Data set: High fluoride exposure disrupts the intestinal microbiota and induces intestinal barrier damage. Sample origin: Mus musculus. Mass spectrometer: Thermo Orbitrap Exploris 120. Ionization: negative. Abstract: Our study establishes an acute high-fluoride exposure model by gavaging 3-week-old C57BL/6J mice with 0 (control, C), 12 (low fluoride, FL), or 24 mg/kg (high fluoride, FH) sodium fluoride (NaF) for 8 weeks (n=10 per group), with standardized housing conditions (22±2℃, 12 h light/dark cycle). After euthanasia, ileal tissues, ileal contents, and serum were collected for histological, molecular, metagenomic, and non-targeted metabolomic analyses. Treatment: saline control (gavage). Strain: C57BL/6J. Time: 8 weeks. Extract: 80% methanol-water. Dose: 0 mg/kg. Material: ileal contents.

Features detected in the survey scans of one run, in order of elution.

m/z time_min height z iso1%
235.9257 0.88 1.0e6 - -
235.0390 0.89 7.3e5 - -
138.9704 0.90 8.2e5 - -
75.0086 0.91 2.0e6 - -
681.2085 0.91 5.6e5 1 32
190.9281 0.91 8.3e5 - -
227.9640 0.91 8.0e5 - -
196.8846 0.92 6.3e5 - -
254.9813 0.92 1.1e6 1 7
96.9616 0.92 6.2e5 - -
601.1284 0.93 1.8e6 1 22
126.9527 0.93 1.1e6 - -
186.8557 0.93 4.6e5 - -
194.9272 0.93 1.7e6 - -
258.1819 0.93 6.0e5 - -
329.0113 0.94 3.0e6 1 11
150.0419 0.94 2.5e6 - -
262.0016 0.94 9.1e5 - -
173.0565 0.94 5.0e5 - -
217.0826 0.94 1.6e6 1 9
531.1562 0.94 8.2e5 1 27
304.1144 0.94 5.1e5 - -
591.1772 0.94 3.4e6 1 31
711.2190 0.94 1.3e6 1 24
643.1390 0.94 9.9e5 1 22
581.1483 0.94 8.5e5 - -
321.0824 0.95 3.0e6 1 15
295.0599 0.95 3.0e6 1 22
723.2190 0.95 2.9e6 1 30
217.1190 0.95 2.7e6 1 9
855.2610 0.95 2.3e6 1 44
231.0983 0.95 2.2e6 1 13
271.9900 0.95 2.2e6 - -
347.0725 0.95 2.1e6 1 13
145.0140 0.95 1.9e6 - -
987.3030 0.95 1.2e6 1 42
261.0723 0.95 1.2e6 - -
845.2346 0.95 1.1e6 1 45
236.0231 0.95 9.9e5 - -
713.1930 0.95 9.8e5 - -
269.0873 0.95 9.4e5 - -
244.1299 0.95 8.3e5 - -
389.0825 0.95 8.3e5 - -
977.2789 0.95 8.1e5 1 47
187.0721 0.95 7.9e5 - -
775.1806 0.95 7.5e5 - -
292.0351 0.95 7.1e5 - -
158.0455 0.95 6.6e5 - -
206.0125 0.95 6.5e5 - -
318.1301 0.95 6.3e5 - -
635.2029 0.95 6.3e5 - -
206.9966 0.95 6.0e5 - -
809.2557 0.95 5.9e5 - -
332.1094 0.95 5.9e5 - -
299.0007 0.95 5.6e5 - -
545.1715 0.95 5.5e5 - -
185.0564 0.95 5.5e5 - -
432.1730 0.95 5.4e5 - -
237.0613 0.95 5.4e5 - -
190.0718 0.95 5.2e5 - -
501.1455 0.95 5.2e5 - -
271.0059 0.95 5.1e5 - -
189.0401 0.95 4.9e5 - -
767.2452 0.95 4.9e5 1 42
272.0880 0.95 4.7e5 - -
245.1138 0.95 3.1e6 1 14
135.0310 0.95 3.0e6 - -
290.0876 0.95 2.7e6 1 10
234.0009 0.95 2.7e6 - -
395.0947 0.95 2.4e6 1 18
251.0227 0.95 2.3e6 - -
206.0489 0.95 2.2e6 - -
451.1200 0.95 2.0e6 1 15
210.0439 0.95 1.9e6 - -
174.0405 0.95 1.6e6 - -
402.1144 0.95 1.4e6 - -
299.0370 0.95 1.4e6 - -
461.1880 0.95 1.4e6 1 23
350.1085 0.95 1.4e6 - -
173.0089 0.95 1.2e6 - -
209.0122 0.95 1.0e6 - -
231.0618 0.95 9.4e5 - -
319.0539 0.95 8.9e5 - -
122.0245 0.95 8.7e5 - -
247.0931 0.95 8.1e5 - -
302.1352 0.95 8.0e5 - -
204.0874 0.95 7.7e5 - -
180.0333 0.95 7.5e5 - -
216.0510 0.95 7.5e5 - -
211.0279 0.95 7.3e5 - -
371.0217 0.95 7.3e5 - -
503.0812 0.95 7.2e5 - -
495.1463 0.95 7.1e5 - -
249.0613 0.95 7.0e5 - -
210.0075 0.95 7.0e5 - -
390.1145 0.95 6.9e5 - -
432.1256 0.95 6.8e5 - -
187.0415 0.95 6.8e5 - -
483.1347 0.95 6.4e5 - -
204.0510 0.95 6.4e5 - -
330.1302 0.95 6.3e5 - -
147.0296 0.95 6.1e5 - -
444.1366 0.95 5.8e5 - -
237.0546 0.95 5.6e5 - -
203.0194 0.95 5.6e5 - -
431.1410 0.95 5.2e5 - -
941.3016 0.95 5.1e5 - -
179.0015 0.95 5.0e5 - -
489.1827 0.95 5.0e5 - -
194.0126 0.95 4.9e5 - -
441.0922 0.95 4.7e5 - -
323.0982 0.95 4.7e5 - -
339.0494 0.95 4.5e5 - -
275.0880 0.96 2.7e6 1 12
148.0435 0.96 1.8e6 - -
186.0404 0.96 1.8e6 - -
392.1124 0.96 1.4e6 1 20
534.1560 0.96 1.0e6 - -
450.1180 0.96 9.1e5 - -
280.0682 0.96 7.3e5 - -
907.2222 0.96 6.6e5 1 39
405.1139 0.96 5.7e5 - -
218.0667 0.96 5.7e5 - -
938.2981 0.96 5.4e5 - -
435.0703 0.96 4.9e5 - -
377.1192 0.96 4.8e5 - -
806.2554 0.96 4.7e5 - -
503.1606 0.96 4.5e5 - -
674.2143 0.96 4.4e5 - -
487.1311 0.96 7.5e5 - -
257.0775 0.96 7.2e5 - -
302.0444 0.96 5.5e5 - -
317.0986 0.96 4.5e5 - -
200.0561 0.96 4.4e5 - -
404.1302 0.97 3.3e6 1 13
368.0760 0.97 1.5e6 1 19
308.0993 0.97 4.8e5 - -
182.0455 0.97 8.1e5 - -
435.1247 0.97 7.7e5 - -
429.1254 0.97 6.2e5 - -
357.0059 0.98 2.6e6 1 12
133.0504 0.98 4.4e5 - -
196.8845 0.98 5.2e5 - -
194.9271 0.99 1.5e6 - -
235.9256 0.99 6.9e5 - -
190.9281 0.99 6.6e5 - -
364.0559 0.99 6.0e5 - -
302.0654 0.99 5.2e5 - -
258.1454 1.00 1.2e6 1 12
424.1351 1.00 1.6e6 1 20
325.9963 1.00 1.1e6 - -
173.0928 1.00 9.8e5 1 10
447.1621 1.00 7.3e5 - -
245.0773 1.00 6.6e5 - -
274.1039 1.00 5.6e5 - -
301.0495 1.00 5.0e5 - -
300.0152 1.00 4.7e5 - -
451.0357 1.01 1.3e6 1 23
512.0184 1.01 9.7e5 - -
542.2136 1.01 6.6e5 - -
163.0397 1.01 5.1e5 - -
278.0334 1.01 4.6e5 - -
323.0980 1.01 4.5e5 - -
399.0956 1.01 4.4e5 - -
596.1327 1.01 3.0e6 1 32
383.1215 1.01 2.6e6 1 22
291.0175 1.01 2.5e6 1 14
461.0644 1.01 1.7e6 1 26
513.0258 1.01 9.5e5 1 23
373.1357 1.01 8.9e5 1 17
506.0621 1.01 5.8e5 1 27
776.1974 1.01 5.6e5 1 40
360.1289 1.01 4.9e5 - -
217.0826 1.01 8.9e5 - -
315.9796 1.01 7.6e5 - -
242.0159 1.01 6.8e5 - -
248.0535 1.01 5.5e5 - -
717.1919 1.01 5.5e5 2 57
98.9557 1.02 1.5e6 - -
295.1028 1.02 5.9e5 - -
475.2033 1.02 5.8e5 - -
428.0430 1.02 3.4e6 - -
203.1034 1.02 2.1e6 - -
257.0774 1.02 1.4e6 1 10
591.1773 1.02 8.5e5 1 23
495.1823 1.02 5.8e5 - -
783.2124 1.02 5.7e5 1 35
606.1888 1.02 5.1e5 - -
245.0120 1.03 1.2e6 - -
189.0401 1.03 5.9e5 - -
297.0212 1.03 4.6e5 - -
264.0179 1.03 1.8e6 1 11
526.1531 1.03 6.7e5 1 22
823.2528 1.03 5.8e5 2 67
345.0792 1.03 5.7e5 - -
407.0982 1.03 4.6e5 - -
514.2257 1.03 4.5e5 - -
411.1264 1.03 4.4e5 - -
663.1423 1.04 3.2e6 1 25
746.2486 1.04 3.0e6 1 34
